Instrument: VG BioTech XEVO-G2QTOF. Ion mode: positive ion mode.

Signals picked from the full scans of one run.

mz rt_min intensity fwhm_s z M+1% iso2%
201.957 1.50 3.3e2 9 - - -
132.101 1.86 8.9e1 5 - - -
86.096 1.87 2.0e2 2 - - -
559.108 3.07 4.1e2 4 2 45 -
163.039 3.08 1.0e3 4 - - -
560.599 3.08 7.5e1 2 - - -
145.025 3.08 7.5e1 1 - - -
763.111 3.08 3.5e2 4 - - -
355.103 3.08 2.0e2 3 - - -
216.954 3.10 8.5e1 4 - - -
379.000 3.10 5.4e1 4 - - -
560.115 3.12 2.2e2 4 - - -
145.027 3.40 1.4e2 2 - - -
163.038 3.41 6.9e2 3 - - -
111.044 3.42 9.6e1 2 - - -
145.031 3.42 6.1e1 5 - - -
135.046 3.42 4.2e1 7 - - -
491.183 5.20 5.3e1 7 - - -
493.184 5.33 3.1e2 2 - - -
527.199 5.56 5.2e1 4 - - -
483.205 5.94 3.2e2 4 - - -
483.181 5.99 5.9e1 4 - - -
493.186 6.64 3.7e2 5 - - -
149.023 7.44 3.3e2 4 - - -
149.930 10.93 1.5e2 4 - - -
108.907 10.95 5.8e1 3 - - -
102.128 12.01 9.4e1 2 - - -
102.128 12.07 9.9e1 7 - - -
102.125 12.47 6.2e1 3 - - -
102.128 12.71 7.9e1 4 - - -
99.969 12.79 6.2e2 2 - - -
98.961 12.80 1.2e2 5 - - -
113.963 13.30 3.7e1 7 - - -
113.964 13.43 2.6e1 4 - - -
141.956 13.87 1.3e2 6 - - -
97.971 13.91 1.1e2 6 - - -
97.969 14.00 1.6e2 2 - - -
100.931 14.00 3.7e1 4 - - -
100.931 14.57 3.2e1 6 - - -
